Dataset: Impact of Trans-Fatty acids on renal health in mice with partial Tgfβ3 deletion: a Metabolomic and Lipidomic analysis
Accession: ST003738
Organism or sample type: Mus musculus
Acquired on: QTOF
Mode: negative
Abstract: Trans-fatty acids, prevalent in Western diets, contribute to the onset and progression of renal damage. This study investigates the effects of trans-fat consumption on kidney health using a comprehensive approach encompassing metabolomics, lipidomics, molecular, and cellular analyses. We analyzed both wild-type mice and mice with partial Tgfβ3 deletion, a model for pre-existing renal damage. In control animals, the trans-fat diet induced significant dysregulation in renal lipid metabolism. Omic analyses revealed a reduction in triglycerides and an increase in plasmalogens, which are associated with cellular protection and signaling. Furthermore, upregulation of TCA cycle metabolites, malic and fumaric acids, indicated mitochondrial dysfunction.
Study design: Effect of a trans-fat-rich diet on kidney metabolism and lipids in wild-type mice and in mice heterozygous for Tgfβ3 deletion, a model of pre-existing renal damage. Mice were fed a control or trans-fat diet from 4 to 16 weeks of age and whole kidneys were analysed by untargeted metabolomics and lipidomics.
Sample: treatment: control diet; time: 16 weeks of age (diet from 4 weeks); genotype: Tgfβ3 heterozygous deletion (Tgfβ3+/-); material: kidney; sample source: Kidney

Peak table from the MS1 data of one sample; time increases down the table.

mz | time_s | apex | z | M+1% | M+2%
344.862 | 1598 | 1.3e3 | - | - | -
57.961 | 1598 | 1.2e3 | - | - | -
94.917 | 1600 | 2.8e3 | - | - | -
301.932 | 1600 | 1.2e3 | - | - | -
233.945 | 1601 | 1.3e3 | - | - | -
92.902 | 1602 | 1.6e3 | - | - | -
221.025 | 1602 | 1.2e3 | - | - | -
129.867 | 1603 | 2.9e3 | - | - | -
178.978 | 1603 | 1.6e3 | - | - | -
151.894 | 1604 | 1.2e3 | - | - | -
211.918 | 1606 | 2.1e3 | - | - | -
160.976 | 1606 | 1.7e3 | - | - | -
148.952 | 1607 | 1.2e3 | - | - | -
128.877 | 1608 | 4.7e3 | - | - | -
162.839 | 1608 | 3.3e3 | - | - | -
123.878 | 1609 | 2.2e3 | - | - | -
850.952 | 1610 | 1.3e3 | - | - | -
290.932 | 1610 | 1.2e3 | - | - | -
122.931 | 1611 | 2.2e3 | - | - | -
310.931 | 1613 | 2.8e3 | - | - | -
94.995 | 1613 | 1.2e3 | - | - | -
219.951 | 1615 | 1.9e3 | - | - | -
321.893 | 1615 | 1.2e3 | - | - | -
99.946 | 1616 | 2.5e3 | - | - | -
248.884 | 1621 | 1.4e3 | - | - | -
117.936 | 1623 | 1.4e3 | - | - | -
384.862 | 1623 | 1.3e3 | - | - | -
294.953 | 1624 | 1.7e3 | - | - | -
466.828 | 1625 | 1.2e3 | - | - | -
592.834 | 1626 | 1.2e3 | - | - | -
229.917 | 1627 | 1.3e3 | - | - | -
219.966 | 1628 | 1.8e3 | - | - | -
57.961 | 1629 | 1.2e3 | - | - | -
162.933 | 1631 | 1.3e3 | - | - | -
164.837 | 1631 | 1.2e3 | - | - | -
308.906 | 1631 | 1.1e3 | - | - | -
290.934 | 1631 | 1.1e3 | - | - | -
336.865 | 1634 | 3.1e3 | - | - | -
236.928 | 1635 | 1.4e3 | - | - | -
233.942 | 1636 | 1.2e3 | - | - | -
222.950 | 1640 | 1.8e3 | - | - | -
152.900 | 1640 | 1.6e3 | - | - | -
324.889 | 1641 | 2.2e3 | - | - | -
116.986 | 1642 | 1.5e3 | - | - | -
618.782 | 1642 | 1.3e3 | - | - | -
762.954 | 1642 | 1.1e3 | - | - | -
418.847 | 1643 | 1.1e3 | - | - | -
838.942 | 1647 | 1.3e3 | - | - | -
274.863 | 1648 | 1.4e3 | - | - | -
956.965 | 1650 | 1.4e3 | - | - | -
233.946 | 1650 | 1.2e3 | - | - | -
375.843 | 1651 | 2.9e3 | - | - | -
152.902 | 1651 | 1.4e3 | - | - | -
191.001 | 1651 | 1.3e3 | - | - | -
305.863 | 1654 | 1.9e3 | - | - | -
233.941 | 1654 | 1.2e3 | - | - | -
660.820 | 1656 | 1.2e3 | - | - | -
321.894 | 1656 | 1.1e3 | - | - | -
239.948 | 1659 | 1.3e3 | - | - | -
225.897 | 1661 | 1.2e3 | - | - | -
342.846 | 1661 | 1.1e3 | - | - | -
143.937 | 1662 | 1.9e3 | - | - | -
330.896 | 1662 | 1.2e3 | - | - | -
305.861 | 1663 | 1.6e3 | - | - | -
137.900 | 1664 | 2.2e3 | - | - | -
573.790 | 1665 | 1.2e3 | - | - | -
248.884 | 1666 | 1.5e3 | - | - | -
365.890 | 1667 | 1.4e3 | - | - | -
219.951 | 1668 | 1.6e3 | - | - | -
148.950 | 1669 | 1.2e3 | - | - | -
489.827 | 1675 | 1.3e3 | - | - | -
336.862 | 1678 | 3.4e3 | - | - | -
57.961 | 1680 | 1.2e3 | - | - | -
97.946 | 1682 | 1.3e3 | - | - | -
310.859 | 1683 | 1.2e3 | - | - | -
188.947 | 1684 | 2.0e3 | - | - | -
208.983 | 1684 | 1.6e3 | - | - | -
305.863 | 1686 | 1.9e3 | - | - | -
339.875 | 1687 | 1.6e3 | - | - | -
489.827 | 1690 | 1.4e3 | - | - | -
191.001 | 1690 | 1.2e3 | - | - | -
301.932 | 1692 | 1.4e3 | - | - | -
336.860 | 1694 | 2.7e3 | - | - | -
336.876 | 1694 | 2.4e3 | - | - | -
339.988 | 1694 | 1.8e3 | - | - | -
61.989 | 1694 | 1.3e3 | - | - | -
656.031 | 1694 | 1.2e3 | - | - | -
666.062 | 1696 | 1.3e3 | - | - | -
276.899 | 1697 | 1.3e3 | - | - | -
276.895 | 1699 | 1.5e3 | - | - | -
219.951 | 1699 | 1.4e3 | - | - | -
207.920 | 1702 | 2.0e3 | - | - | -
91.022 | 1702 | 1.3e3 | - | - | -
180.914 | 1705 | 1.8e3 | - | - | -
173.909 | 1705 | 1.5e3 | - | - | -
291.884 | 1707 | 1.2e3 | - | - | -
255.941 | 1707 | 1.2e3 | - | - | -
295.991 | 1708 | 1.4e3 | - | - | -
351.906 | 1710 | 1.2e3 | - | - | -
121.029 | 1712 | 1.2e3 | - | - | -
337.872 | 1712 | 1.1e3 | - | - | -
324.892 | 1713 | 1.9e3 | - | - | -
305.863 | 1713 | 1.9e3 | - | - | -
460.000 | 1714 | 1.4e3 | - | - | -
321.894 | 1716 | 1.2e3 | - | - | -
154.990 | 1716 | 1.2e3 | - | - | -
366.906 | 1720 | 2.1e3 | - | - | -
466.828 | 1721 | 1.2e3 | - | - | -
150.961 | 1724 | 1.6e3 | - | - | -
151.893 | 1724 | 1.4e3 | - | - | -
170.911 | 1725 | 1.2e3 | - | - | -
221.025 | 1727 | 1.3e3 | - | - | -
166.923 | 1729 | 1.3e3 | - | - | -
148.951 | 1729 | 1.2e3 | - | - | -
105.014 | 1730 | 1.7e3 | - | - | -
248.882 | 1732 | 1.4e3 | - | - | -
321.891 | 1732 | 1.3e3 | - | - | -
170.871 | 1735 | 1.9e3 | - | - | -
164.836 | 1735 | 1.2e3 | - | - | -
160.842 | 1736 | 3.1e3 | - | - | -
556.814 | 1736 | 1.2e3 | - | - | -
219.966 | 1737 | 1.9e3 | - | - | -
365.889 | 1737 | 1.2e3 | - | - | -
276.898 | 1737 | 1.2e3 | - | - | -
476.829 | 1737 | 1.2e3 | - | - | -
305.914 | 1737 | 1.2e3 | - | - | -
336.861 | 1738 | 3.3e3 | - | - | -
184.920 | 1738 | 1.2e3 | - | - | -
395.897 | 1739 | 1.1e3 | - | - | -
328.981 | 1740 | 1.6e3 | - | - | -
117.936 | 1740 | 1.3e3 | - | - | -
342.849 | 1742 | 1.2e3 | - | - | -
390.877 | 1743 | 1.1e3 | - | - | -
219.951 | 1745 | 1.7e3 | - | - | -
116.986 | 1745 | 1.5e3 | - | - | -
201.893 | 1745 | 1.2e3 | - | - | -
134.988 | 1747 | 1.6e3 | - | - | -
440.887 | 1747 | 1.6e3 | - | - | -
505.802 | 1749 | 1.8e3 | - | - | -
291.886 | 1749 | 1.6e3 | - | - | -
880.085 | 1749 | 1.2e3 | - | - | -
262.859 | 1750 | 4.9e3 | - | - | -
88.933 | 1751 | 1.3e3 | - | - | -
191.950 | 1752 | 3.0e3 | - | - | -
128.932 | 1753 | 1.2e3 | - | - | -
216.872 | 1754 | 1.2e3 | - | - | -
181.926 | 1756 | 1.2e3 | - | - | -
342.850 | 1758 | 1.3e3 | - | - | -
670.029 | 1758 | 1.2e3 | - | - | -
147.011 | 1759 | 1.5e3 | - | - | -
385.981 | 1760 | 3.2e3 | - | - | -
219.950 | 1760 | 1.4e3 | - | - | -
303.882 | 1760 | 1.3e3 | - | - | -
523.989 | 1763 | 1.2e3 | - | - | -
188.934 | 1764 | 2.0e3 | - | - | -
336.863 | 1765 | 3.6e3 | - | - | -
592.834 | 1765 | 1.2e3 | - | - | -
225.897 | 1765 | 1.2e3 | - | - | -
342.849 | 1766 | 1.3e3 | - | - | -
468.832 | 1770 | 1.5e3 | - | - | -
460.000 | 1771 | 1.4e3 | - | - | -
309.859 | 1771 | 1.3e3 | - | - | -
291.885 | 1771 | 1.2e3 | - | - | -
404.855 | 1771 | 1.2e3 | - | - | -
294.885 | 1774 | 1.2e3 | - | - | -
534.019 | 1776 | 1.3e3 | - | - | -
174.878 | 1779 | 4.0e3 | - | - | -
418.847 | 1779 | 1.3e3 | - | - | -
329.958 | 1780 | 1.2e3 | - | - | -
219.951 | 1781 | 1.7e3 | - | - | -
258.982 | 1781 | 1.3e3 | - | - | -
412.999 | 1782 | 1.2e3 | - | - | -
233.944 | 1783 | 1.3e3 | - | - | -
160.976 | 1784 | 1.8e3 | - | - | -
205.986 | 1784 | 1.2e3 | - | - | -
607.039 | 1785 | 1.5e3 | - | - | -
740.080 | 1785 | 1.3e3 | - | - | -
297.901 | 1787 | 1.3e3 | - | - | -
321.894 | 1787 | 1.2e3 | - | - | -
143.937 | 1788 | 1.9e3 | - | - | -
888.938 | 1788 | 1.2e3 | - | - | -
338.984 | 1791 | 5.0e3 | - | - | -
447.973 | 1791 | 2.5e3 | - | - | -
116.986 | 1791 | 1.3e3 | - | - | -
532.020 | 1792 | 3.6e3 | - | - | -
173.909 | 1792 | 1.3e3 | - | - | -
596.008 | 1793 | 1.6e3 | - | - | -
291.883 | 1795 | 1.2e3 | - | - | -
236.947 | 1795 | 1.1e3 | - | - | -
225.915 | 1796 | 1.2e3 | - | - | -
233.931 | 1797 | 1.4e3 | - | - | -
342.849 | 1797 | 1.4e3 | - | - | -
116.928 | 1798 | 1.7e3 | - | - | -
180.915 | 1800 | 1.7e3 | - | - | -
336.864 | 1801 | 3.1e3 | - | - | -
256.934 | 1801 | 1.8e3 | - | - | -
61.989 | 1801 | 1.2e3 | - | - | -
191.001 | 1801 | 1.2e3 | - | - | -
116.986 | 1802 | 1.8e3 | - | - | -
533.020 | 1802 | 1.5e3 | - | - | -
